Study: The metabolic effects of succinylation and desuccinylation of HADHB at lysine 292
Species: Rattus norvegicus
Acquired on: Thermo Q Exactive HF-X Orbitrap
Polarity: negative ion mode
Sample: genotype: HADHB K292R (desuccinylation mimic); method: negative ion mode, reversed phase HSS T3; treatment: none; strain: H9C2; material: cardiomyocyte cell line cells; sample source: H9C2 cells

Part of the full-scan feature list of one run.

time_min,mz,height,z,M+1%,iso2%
5.71,225.0245,2.7e6,-,-,-
5.71,401.3015,2.0e6,-,-,-
5.71,225.1487,1.3e6,-,-,-
5.71,281.1397,1.2e6,-,-,-
5.71,378.0529,6.7e5,-,-,-
5.71,283.1546,5.7e5,-,-,-
5.71,311.1856,5.6e5,-,-,-
5.71,257.2394,5.1e5,-,-,-
5.71,156.0292,4.4e5,-,-,-
5.71,601.3297,4.4e5,-,-,-
5.73,211.0352,3.5e6,-,-,-
5.73,87.0439,3.1e6,-,-,-
5.73,161.0597,1.1e6,-,-,-
5.73,146.0364,9.6e5,-,-,-
5.73,760.5745,7.9e5,-,-,-
5.73,445.1855,6.3e5,-,-,-
5.73,280.1682,6.2e5,-,-,-
5.73,167.0530,4.3e5,-,-,-
5.74,309.1344,5.5e6,1,21,-
5.74,177.0915,3.5e6,1,12,-
5.74,207.1386,1.5e6,-,-,-
5.74,180.1022,1.3e6,-,-,-
5.74,219.1051,6.4e5,-,-,-
5.74,216.8532,5.9e5,-,-,-
5.74,136.8616,4.3e5,-,-,-
5.75,304.2119,1.6e6,-,-,-
5.75,235.1341,1.1e6,-,-,-
5.75,269.1212,9.5e5,-,-,-
5.75,285.1704,8.0e5,-,-,-
5.75,474.6881,4.4e5,-,-,-
5.77,153.0910,2.8e6,-,-,-
5.77,226.1803,9.7e5,-,-,-
5.77,116.9371,8.5e5,-,-,-
5.77,262.1574,7.8e5,-,-,-
5.77,688.5457,7.2e5,-,-,-
5.77,207.0876,5.4e5,-,-,-
5.77,175.0755,4.8e5,-,-,-
5.78,193.0859,4.3e6,-,-,-
5.78,227.1285,2.8e6,-,-,-
5.78,179.1072,1.8e6,-,-,-
5.78,286.2007,1.7e6,-,-,-
5.78,209.1073,1.0e6,-,-,-
5.78,183.1383,8.9e5,-,-,-
5.78,580.3581,8.3e5,-,-,-
5.78,281.0868,7.8e5,-,-,-
5.78,330.2367,6.5e5,-,-,-
5.78,841.5834,5.9e5,-,-,-
5.78,132.0293,4.7e5,-,-,-
5.78,622.3076,4.3e5,-,-,-
5.78,198.9310,4.3e5,-,-,-
5.78,180.0296,4.2e5,-,-,-
5.79,764.5389,1.3e6,-,-,-
5.79,189.1125,1.2e6,-,-,-
5.79,321.2054,8.1e5,-,-,-
5.79,598.3097,7.1e5,-,-,-
5.79,115.9195,6.8e5,-,-,-
5.79,330.1341,6.4e5,-,-,-
5.79,229.1805,5.8e5,-,-,-
5.79,857.5189,5.5e5,-,-,-
5.79,273.4743,4.6e5,-,-,-
5.79,154.0500,4.4e5,-,-,-
5.79,584.3862,4.4e5,-,-,-
5.79,156.9435,4.1e5,-,-,-
5.80,201.9563,1.8e6,-,-,-
5.80,163.0393,1.1e6,-,-,-
5.80,201.1489,8.0e5,-,-,-
5.80,195.0651,6.8e5,-,-,-
5.80,485.6816,5.3e5,-,-,-
5.80,506.3236,5.1e5,-,-,-
5.80,184.0609,5.0e5,-,-,-
5.80,310.2821,4.5e5,-,-,-
5.82,738.5372,9.6e5,-,-,-
5.82,352.0744,9.2e5,-,-,-
5.82,436.2839,8.7e5,-,-,-
5.82,580.3653,7.5e5,-,-,-
5.82,736.5152,6.9e5,-,-,-
5.82,789.5467,6.3e5,-,-,-
5.82,501.2800,6.2e5,-,-,-
5.82,814.5618,5.5e5,-,-,-
5.82,634.2854,5.1e5,-,-,-
5.82,215.0323,4.7e5,-,-,-
5.82,325.2009,4.7e5,-,-,-
5.82,547.2835,4.4e5,-,-,-
5.83,211.0353,3.4e6,-,-,-
5.83,258.1525,2.3e6,1,22,-
5.83,84.0081,1.1e6,-,-,-
5.83,765.5411,8.8e5,-,-,-
5.83,165.0910,8.2e5,-,-,-
5.83,747.5709,7.8e5,-,-,-
5.83,159.9385,7.5e5,-,-,-
5.83,450.2992,5.9e5,-,-,-
5.83,311.2220,5.9e5,-,-,-
5.83,689.5554,5.5e5,-,-,-
5.83,345.2288,5.4e5,-,-,-
5.84,329.2325,2.9e6,-,-,-
5.84,237.1485,2.1e6,-,-,-
5.84,342.2462,7.7e5,-,-,-
5.84,121.0384,5.2e5,-,-,-
5.85,762.5850,6.0e6,-,-,-
5.85,274.2016,4.4e6,-,-,-
5.85,207.1023,2.6e6,-,-,-
5.85,739.5399,1.1e6,-,-,-
5.85,720.4947,8.9e5,1,52,-
5.87,759.5624,3.1e6,-,-,-
5.87,236.9698,2.5e6,-,-,-
5.87,199.1691,2.3e6,-,-,-
5.87,255.1599,2.2e6,-,-,-
5.87,195.1382,2.1e6,-,-,-
5.87,764.5324,1.4e6,-,-,-
5.87,864.5711,1.2e6,-,-,-
5.88,327.2172,4.2e6,-,-,-
5.88,165.0398,3.9e6,-,-,-
5.88,687.5449,2.8e6,-,-,-
5.88,91.0177,2.4e6,-,-,-
5.88,722.5130,1.8e6,-,-,-
5.88,840.5767,1.8e6,-,-,-
5.88,199.8043,1.3e6,-,-,-
5.89,763.5916,5.2e6,1,33,-
5.89,149.0087,4.3e6,-,-,-
5.89,217.0865,4.2e6,-,-,-
5.89,227.0209,2.8e6,-,-,-
5.89,242.0390,2.6e6,-,-,-
5.89,321.0626,2.4e6,-,-,-
5.89,225.0056,2.1e6,-,-,-
5.89,269.2126,1.9e6,-,-,-
5.89,171.0655,1.4e6,-,-,-
5.89,94.9795,1.4e6,-,-,-
5.90,263.1310,3.7e6,-,-,-
5.90,301.1200,2.5e6,-,-,-
5.90,532.0370,2.3e6,-,-,-
5.90,177.0375,2.0e6,-,-,-
5.90,237.0581,1.8e6,-,-,-
5.90,791.5630,1.4e6,-,-,-
5.90,283.0498,1.3e6,-,-,-
5.93,219.1019,4.0e6,-,-,-
5.93,737.5369,3.1e6,-,-,-
5.94,570.2847,2.8e6,-,-,-
5.94,103.0389,1.5e6,-,-,-
5.95,229.0861,2.8e6,-,-,-
5.95,191.1065,2.2e6,-,-,-
5.97,529.2416,4.7e6,1,50,-
5.97,531.2606,2.3e6,-,-,-
5.97,446.2752,2.1e6,-,-,-
5.97,392.1197,1.3e6,-,-,-
5.98,859.5993,6.1e6,1,74,68
5.98,91.5165,5.7e6,-,-,-
5.98,102.8293,5.4e6,-,-,-
5.98,91.7359,4.1e6,-,-,-
5.98,205.9014,4.1e6,-,-,-
5.98,223.1331,3.8e6,-,-,-
5.98,118.9257,3.7e6,-,-,-
5.98,103.0760,3.1e6,-,-,-
5.98,187.1334,2.1e6,-,-,-
5.98,205.9135,2.1e6,-,-,-
5.98,91.7394,1.6e6,-,-,-
5.98,169.0858,1.6e6,-,-,-
5.98,111.8193,1.3e6,-,-,-
5.98,250.1442,1.1e6,-,-,-
5.99,571.2876,3.4e6,-,-,-
5.99,325.2009,3.4e6,-,-,-
5.99,501.3357,3.1e6,-,-,-
5.99,507.2913,2.0e6,-,-,-
5.99,408.2855,1.6e6,-,-,-
5.99,96.9645,1.6e6,-,-,-
6.00,469.2632,3.6e6,1,45,-
6.02,146.0363,4.8e6,-,-,-
6.02,249.1130,4.4e6,-,-,-
6.03,239.0758,3.1e6,-,-,-
6.03,124.0394,1.9e6,-,-,-
6.03,158.0814,1.6e6,-,-,-
6.03,89.0267,1.5e6,-,-,-
6.03,142.0194,1.2e6,-,-,-
6.03,117.0546,1.2e6,-,-,-
6.03,426.0215,1.1e6,-,-,-
6.04,204.1318,5.8e6,-,-,-
6.04,155.0257,5.3e6,-,-,-
6.04,265.1651,3.8e6,-,-,-
6.04,311.2113,2.2e6,-,-,-
6.04,159.0649,1.3e6,-,-,-
6.04,485.6804,1.1e6,-,-,-
6.05,144.5646,1.5e6,-,-,-
6.05,242.1762,1.4e6,-,-,-
6.05,88.0030,1.1e6,-,-,-
6.05,241.2164,1.1e6,-,-,-
6.05,159.1015,1.1e6,-,-,-
6.07,287.2224,4.1e6,-,-,-
6.07,549.1017,2.4e6,-,-,-
6.07,265.1442,2.3e6,-,-,-
6.07,244.0357,1.3e6,-,-,-
6.07,127.0388,1.2e6,-,-,-
6.08,558.3337,1.2e6,-,-,-
6.09,309.1704,2.3e6,-,-,-
6.09,143.0340,1.7e6,-,-,-
6.09,203.1289,1.4e6,-,-,-
6.09,115.0754,1.4e6,-,-,-
6.09,207.1023,1.4e6,-,-,-
6.09,481.1630,1.1e6,-,-,-
6.09,320.0722,1.1e6,-,-,-
6.09,98.0237,9.1e5,-,-,-
6.09,179.0341,7.8e5,-,-,-
